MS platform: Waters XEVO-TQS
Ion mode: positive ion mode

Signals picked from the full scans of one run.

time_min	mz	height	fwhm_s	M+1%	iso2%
6.90	520.182	2.5e7	6	-	-
6.90	519.542	1.3e7	5	-	-
6.90	520.566	1.0e7	4	-	-
6.90	520.694	8.8e6	4	-	-
6.90	520.822	8.3e6	4	-	-
6.90	520.950	8.1e6	4	-	-
6.90	520.758	7.2e6	5	-	-
7.07	564.025	2.4e7	5	-	-
7.07	563.961	2.3e7	5	-	-
7.07	563.897	2.0e7	5	-	-
7.07	563.833	2.0e7	5	-	-
7.07	563.705	1.8e7	5	-	-
7.07	563.769	1.8e7	5	-	-
7.07	564.281	1.8e7	5	-	-
7.07	564.217	1.7e7	5	-	-
7.07	563.641	1.5e7	5	-	-
7.07	564.345	1.4e7	5	-	-
7.07	563.577	1.3e7	5	-	-
7.07	564.409	1.2e7	4	-	-
7.07	564.601	9.2e6	4	-	-
7.07	563.513	8.8e6	4	-	-
7.07	564.665	7.8e6	5	-	-
7.07	564.729	7.5e6	5	-	-
7.08	564.153	2.1e7	6	-	-
7.08	564.089	2.1e7	5	-	-
7.08	564.473	9.7e6	5	-	-
7.08	564.537	9.6e6	5	-	-
7.13	648.000	9.0e6	4	-	-
7.13	648.192	8.9e6	4	-	-
7.13	648.064	8.0e6	5	-	-
7.13	647.872	7.8e6	4	-	-
7.13	648.256	7.8e6	4	-	-
7.24	607.869	1.7e7	5	-	-
7.24	607.997	1.7e7	5	-	-
7.24	607.933	1.7e7	5	-	-
7.24	608.189	1.6e7	5	-	-
7.24	607.805	1.6e7	5	-	-
7.24	608.253	1.6e7	5	-	-
7.24	607.741	1.6e7	4	-	-
7.24	607.613	1.3e7	6	-	-
7.24	608.317	1.3e7	5	-	-
7.24	608.445	9.5e6	4	-	-
7.24	608.573	8.0e6	6	-	-
7.24	608.765	7.7e6	8	-	-
7.24	608.957	7.3e6	9	-	-
7.25	608.061	1.8e7	5	-	-
7.25	608.125	1.7e7	5	-	-
7.25	608.381	1.0e7	6	-	-
7.25	607.549	9.1e6	5	-	-
7.25	608.637	9.0e6	7	-	-
7.25	608.893	8.1e6	6	-	-
7.27	446.192	9.2e6	5	-	-
7.27	445.744	8.6e6	5	-	-
7.27	446.128	8.5e6	5	-	-
7.27	445.680	8.2e6	7	-	-
7.27	445.808	8.2e6	5	-	-
7.27	445.552	7.8e6	4	-	-
7.27	446.000	7.6e6	7	-	-
7.27	446.256	7.5e6	4	-	-
7.27	445.872	7.4e6	7	-	-
7.29	692.035	7.7e6	8	-	-
7.29	691.843	7.6e6	5	-	-
7.39	652.160	1.8e7	5	-	-
7.39	652.352	1.2e7	4	-	-
7.40	651.968	1.6e7	4	-	-
7.40	652.224	1.6e7	5	-	-
7.40	652.032	1.4e7	6	-	-
7.40	651.904	1.4e7	6	-	-
7.40	651.712	1.4e7	4	-	-
7.40	652.096	1.3e7	5	-	-
7.40	651.840	1.2e7	5	-	-
7.40	652.288	1.2e7	4	-	-
7.40	651.648	1.1e7	4	-	-
7.40	651.776	1.1e7	5	-	-
7.40	651.584	1.1e7	4	-	-
7.40	652.416	1.0e7	5	-	-
7.40	652.480	9.0e6	5	-	-
7.40	652.608	7.6e6	5	-	-
7.44	735.943	7.4e6	4	-	-
7.47	489.971	1.3e7	5	-	-
7.47	489.779	1.2e7	4	-	-
7.47	490.163	1.0e7	5	-	-
7.47	490.035	9.5e6	6	-	-
7.47	489.907	8.7e6	4	-	-
7.47	489.651	8.5e6	5	-	-
7.47	490.227	8.4e6	5	-	-
7.47	490.291	8.1e6	5	-	-
7.47	489.843	8.0e6	5	-	-
7.49	490.099	8.9e6	5	-	-
7.49	489.715	7.4e6	5	-	-
7.50	139.287	9.5e6	25	-	-
7.52	138.903	1.0e7	18	-	-
7.52	138.967	9.6e6	25	-	-
7.52	138.647	9.5e6	17	-	-
7.54	696.132	1.3e7	5	-	-
7.54	696.004	1.2e7	5	-	-
7.54	695.940	1.2e7	5	-	-
7.54	695.876	1.2e7	5	-	-
7.54	696.068	1.1e7	5	-	-
7.54	695.812	1.1e7	5	-	-
7.54	695.748	1.0e7	4	-	-
7.54	696.196	9.7e6	5	-	-
7.54	139.159	9.2e6	27	-	-
7.54	696.452	8.5e6	4	-	-
7.54	696.324	7.9e6	6	-	-
7.54	696.388	7.5e6	4	-	-
7.55	138.775	1.1e7	24	-	-
7.55	695.684	9.5e6	5	-	-
7.55	138.583	8.8e6	26	-	-
7.57	138.839	9.6e6	29	-	-
7.59	139.095	9.5e6	27	-	-
7.59	138.711	9.4e6	30	-	-
7.59	139.223	8.5e6	22	-	-
7.59	138.519	8.3e6	28	-	-
7.65	534.135	1.2e7	5	-	-
7.65	534.007	1.1e7	5	-	-
7.65	533.943	1.1e7	5	-	-
7.65	534.071	1.1e7	5	-	-
7.65	533.815	1.1e7	5	-	-
7.65	534.199	1.1e7	5	-	-
7.65	533.879	1.0e7	5	-	-
7.65	534.263	1.0e7	4	-	-
7.65	533.751	9.6e6	4	-	-
7.65	533.687	9.4e6	5	-	-
7.65	534.327	9.1e6	5	-	-
7.65	534.391	8.2e6	4	-	-
7.65	533.623	7.8e6	5	-	-
7.82	578.106	1.4e7	5	-	-
7.82	578.170	1.2e7	5	-	-
7.82	578.234	1.2e7	5	-	-
7.82	577.786	1.2e7	5	-	-
7.82	577.978	1.2e7	5	-	-
7.82	578.042	1.2e7	5	-	-
7.82	577.914	1.1e7	5	-	-
7.82	577.850	1.1e7	5	-	-
7.82	578.298	1.1e7	5	-	-
7.82	577.722	1.0e7	5	-	-
7.82	578.362	8.7e6	5	-	-
7.82	577.658	7.7e6	6	-	-
7.84	578.426	8.4e6	5	-	-
7.89	453.488	2.8e7	8	-	-
7.89	453.680	1.4e7	10	-	-
7.89	453.808	1.2e7	10	-	-
7.89	453.872	1.2e7	9	-	-
7.89	474.994	9.2e6	9	-	-
7.89	474.674	9.1e6	7	-	-
7.89	474.930	8.9e6	8	-	-
7.89	475.314	8.4e6	7	-	-
7.89	474.610	7.9e6	7	-	-
7.89	474.802	7.8e6	10	-	-
7.89	474.866	7.7e6	11	-	-
7.89	475.186	7.5e6	9	-	-
7.89	475.378	7.3e6	7	-	-
7.89	475.058	7.2e6	9	-	-
7.90	453.168	5.2e7	7	-	-
7.90	453.232	4.9e7	8	-	-
7.90	452.848	4.8e7	8	-	-
7.90	453.040	4.8e7	8	-	-
7.90	453.296	4.5e7	9	-	-
7.90	452.976	4.5e7	10	-	-
7.90	452.912	4.5e7	9	-	-
7.90	453.104	4.3e7	11	-	-
7.90	452.784	4.2e7	10	-	-
7.90	452.720	3.9e7	8	-	-
7.90	453.360	3.8e7	9	-	-
7.90	452.656	3.7e7	8	-	-
7.90	452.592	3.3e7	8	-	-
7.90	453.424	3.1e7	9	-	-
7.90	453.552	2.2e7	7	-	-
7.90	452.528	1.6e7	10	-	-
7.90	454.128	1.6e7	7	-	-
7.90	454.192	1.3e7	12	-	-
7.90	454.064	1.3e7	10	-	-
7.90	454.000	1.3e7	9	-	-
7.90	454.256	1.2e7	10	-	-
7.90	454.384	1.1e7	8	-	-
7.90	454.320	1.1e7	10	-	-
7.90	475.122	9.1e6	9	-	-
7.90	454.448	9.0e6	7	-	-
7.90	475.250	7.8e6	11	-	-
7.90	474.738	7.7e6	11	-	-
7.90	317.221	7.3e6	6	-	-
7.92	315.941	2.3e7	7	-	-
7.92	315.749	2.2e7	8	-	-
7.92	453.616	1.8e7	10	-	-
7.92	453.744	1.6e7	7	-	-
7.92	453.936	1.2e7	9	-	-
7.92	315.493	1.1e7	7	-	-
7.94	316.005	2.8e7	6	-	-
7.94	315.877	2.7e7	7	-	-
7.94	316.069	2.4e7	7	-	-
7.94	315.813	2.4e7	6	-	-
7.94	316.133	2.4e7	8	-	-
7.94	316.261	2.3e7	6	-	-
7.94	316.197	2.2e7	7	-	-
7.94	315.685	2.1e7	8	-	-
7.94	315.621	2.1e7	8	-	-
7.94	316.325	2.0e7	6	-	-
7.94	315.557	1.7e7	6	-	-
7.94	316.389	1.5e7	6	-	-
7.94	316.453	1.1e7	9	-	-
7.94	316.517	1.0e7	5	-	-
7.97	622.014	1.6e7	5	-	-
7.97	621.758	1.3e7	5	-	-
7.97	621.950	1.3e7	5	-	-
7.97	622.206	1.2e7	5	-	-
7.97	622.078	1.2e7	5	-	-
7.97	621.822	1.1e7	5	-	-
7.97	621.886	1.1e7	5	-	-
7.97	621.630	1.1e7	7	-	-
7.97	622.270	1.0e7	5	-	-
7.97	621.694	9.7e6	5	-	-
7.97	622.398	8.1e6	5	-	-
7.97	622.462	7.5e6	5	-	-
7.99	622.142	1.3e7	5	-	-
7.99	622.334	9.8e6	4	-	-
8.10	666.113	1.6e7	5	-	-
8.10	665.985	1.6e7	4	-	-
8.10	665.793	1.6e7	4	-	-
8.10	666.177	1.5e7	5	-	-
8.10	666.241	1.5e7	4	-	-
8.10	665.729	1.4e7	4	-	-
8.10	666.305	1.3e7	4	-	-
8.10	665.665	1.2e7	5	-	-
8.10	666.561	8.0e6	5	-	-
8.10	665.601	7.5e6	5	-	-
8.12	665.921	1.7e7	6	-	-
8.12	666.049	1.5e7	4	-	-
8.12	665.857	1.3e7	5	-	-
8.12	666.369	1.1e7	4	-	-
8.12	666.689	7.9e6	4	-	-
8.12	666.433	7.9e6	8	-	-
8.12	666.497	7.8e6	7	-	-
8.14	226.078	1.7e7	6	-	-
8.14	225.950	1.7e7	5	-	-
8.14	225.694	1.6e7	5	-	-
8.14	225.886	1.6e7	5	-	-
8.14	226.014	1.5e7	5	-	-
8.14	226.142	1.5e7	5	-	-
8.14	225.822	1.4e7	5	-	-
8.14	225.630	1.4e7	5	-	-
8.14	225.758	1.4e7	6	-	-
8.14	226.270	1.3e7	6	-	-
8.14	226.206	1.3e7	6	-	-
8.14	225.566	1.2e7	5	-	-
8.14	226.334	1.1e7	5	-	-
8.14	226.398	8.5e6	5	-	-
8.14	226.526	7.3e6	8	-	-
8.24	710.021	8.9e6	4	-	-
8.24	710.213	7.7e6	5	-	-
8.24	709.893	7.4e6	5	-	-
8.25	710.085	7.6e6	5	-	-
8.25	709.957	7.4e6	6	-	-
8.47	129.558	8.7e6	21	-	-
8.47	129.494	7.2e6	17	-	-
8.51	130.006	1.3e7	22	-	-
8.51	130.134	1.3e7	26	-	-
8.51	129.814	1.3e7	22	-	-
8.52	129.942	1.5e7	18	-	-
8.52	129.686	1.2e7	23	-	-
8.54	130.262	1.4e7	19	-	-
8.54	130.198	1.2e7	20	-	-
8.54	129.878	1.2e7	25	-	-
8.56	130.070	1.3e7	23	-	-
8.56	129.750	1.3e7	19	-	-
8.56	130.326	1.1e7	22	-	-
8.56	129.622	1.1e7	20	-	-
8.59	148.696	2.1e7	63	-	-
8.62	148.568	2.2e7	46	-	-
8.64	149.080	2.1e7	52	-	-
8.64	148.632	2.1e7	54	-	-
8.64	148.504	1.7e7	53	-	-
8.64	148.440	1.5e7	53	-	-
8.67	176.858	8.2e6	74	-	-
8.69	149.144	1.9e7	56	-	-
8.69	149.208	1.6e7	50	-	-
8.71	148.760	2.0e7	59	-	-
8.72	149.016	2.3e7	60	-	-
8.72	148.376	9.5e6	51	-	-
8.74	148.888	2.1e7	49	-	-
8.74	645.248	7.8e6	58	-	-
8.77	606.461	8.3e6	59	-	-
8.79	606.525	7.7e6	52	-	-
8.81	148.952	2.2e7	56	-	-
8.82	149.272	1.3e7	42	-	-
8.82	149.336	9.5e6	46	-	-
8.87	605.308	3.8e7	70	-	-
8.87	608.829	2.1e7	54	-	-
8.87	609.341	1.6e7	53	-	-
8.87	609.469	1.3e7	48	-	-
8.87	610.173	8.7e6	61	-	-
8.89	603.644	9.3e7	62	-	-
8.89	605.180	4.7e7	59	-	-
8.89	603.452	1.8e7	62	-	-
8.89	606.333	1.3e7	54	-	-
8.89	606.141	1.2e7	57	-	-
8.89	609.405	1.1e7	54	-	-
8.89	609.917	8.5e6	54	-	-
8.94	367.849	1.2e7	35	-	-
8.94	368.041	9.4e6	28	-	-
8.94	645.120	9.2e6	51	-	-
8.94	610.045	9.1e6	52	-	-
8.94	644.928	8.7e6	42	-	-
8.94	644.800	8.1e6	42	-	-
8.96	148.824	2.1e7	60	-	-
8.96	367.913	1.2e7	33	-	-
8.96	177.050	7.2e6	66	-	-
8.97	605.052	5.4e7	58	-	-
8.97	367.977	1.0e7	36	-	-
8.97	368.169	1.0e7	31	-	-
8.97	367.465	9.1e6	31	-	-
8.97	368.233	8.9e6	36	-	-
8.99	604.604	6.3e7	60	-	-
8.99	605.116	4.9e7	61	-	-
8.99	644.992	8.6e6	42	-	-
8.99	645.056	8.4e6	48	-	-
8.99	278.818	7.5e6	112	-	-
9.01	604.284	1.1e8	60	-	-
9.01	604.796	5.7e7	61	-	-
9.01	353.512	3.8e7	33	-	-
9.01	605.564	2.3e7	60	-	-
9.01	605.948	1.7e7	61	-	-
9.01	605.821	1.4e7	61	-	-
9.01	606.012	1.3e7	61	-	-
9.01	353.448	1.3e7	21	-	-
9.01	367.593	9.8e6	33	-	-
9.01	367.529	8.7e6	38	-	-
9.01	610.301	7.3e6	63	-	-
9.01	644.864	7.2e6	58	-	-
9.02	609.021	2.1e7	46	-	-
9.02	608.893	2.0e7	59	-	-
9.02	608.701	1.8e7	57	-	-
9.02	608.509	1.0e7	59	-	-
9.02	609.661	9.7e6	56	-	-
9.04	605.500	2.5e7	59	-	-
9.04	355.240	2.0e7	40	-	-
9.04	368.105	9.9e6	30	-	-
9.04	609.725	9.3e6	64	-	-
9.06	609.789	1.0e7	43	-	-
9.06	367.657	9.8e6	36	-	-
9.06	609.981	8.7e6	51	-	-
9.06	610.237	7.7e6	53	-	-
9.06	355.560	7.5e6	50	-	-
9.07	645.184	8.6e6	65	-	-
9.09	354.728	2.4e7	42	-	-
9.09	354.856	2.3e7	39	-	-
9.09	358.697	2.1e7	43	-	-
9.09	609.085	2.0e7	60	-	-
9.09	367.785	1.1e7	32	-	-
9.09	367.721	1.1e7	35	-	-
9.09	359.465	1.0e7	35	-	-
9.11	353.768	1.0e8	40	-	-
9.11	353.704	8.9e7	39	-	-
9.11	353.640	8.4e7	36	-	-
9.11	610.109	9.1e6	48	-	-
9.11	359.849	8.7e6	43	-	-
9.12	354.280	9.7e7	41	-	-
9.12	605.437	2.8e7	64	-	-
9.12	358.953	2.5e7	37	-	-
9.12	355.112	2.5e7	39	-	-
9.12	354.792	2.3e7	34	-	-
9.12	355.304	2.2e7	37	-	-
9.12	609.149	2.1e7	54	-	-
9.12	605.629	1.9e7	61	-	-
9.12	608.765	1.9e7	55	-	-
9.12	608.573	1.7e7	56	-	-
9.14	605.245	4.7e7	63	-	-
9.14	354.600	3.0e7	39	-	-
9.14	354.920	2.6e7	33	-	-
9.14	355.048	2.3e7	38	-	-
9.14	354.984	2.3e7	35	-	-
9.14	608.957	2.0e7	54	-	-
9.14	220.190	2.0e7	38	-	-
9.14	608.637	1.9e7	53	-	-
9.14	609.213	1.8e7	53	-	-
9.14	605.756	1.6e7	57	-	-
9.14	609.277	1.6e7	54	-	-
9.14	606.077	1.3e7	53	-	-
9.14	358.505	1.3e7	34	-	-
9.14	355.496	1.2e7	36	-	-
9.14	606.204	1.1e7	53	-	-
9.14	356.073	8.1e6	34	-	-
9.16	604.092	1.3e8	59	-	-
9.16	604.028	1.3e8	60	-	-
9.16	603.964	1.3e8	61	-	-
9.16	604.156	1.2e8	58	-	-
9.16	604.220	1.2e8	61	-	-
9.16	603.772	1.2e8	62	-	-
9.16	603.708	1.1e8	59	-	-
9.16	604.348	9.5e7	62	-	-
9.16	604.412	8.3e7	59	-	-
9.16	604.476	7.7e7	58	-	-
9.16	604.540	6.9e7	60	-	-
9.16	604.668	5.8e7	61	-	-
9.16	604.732	5.6e7	60	-	-
9.16	604.988	5.0e7	62	-	-
9.16	604.924	4.9e7	60	-	-
9.16	603.516	4.8e7	49	-	-
9.16	219.934	2.0e7	37	-	-
9.16	605.693	1.7e7	57	-	-
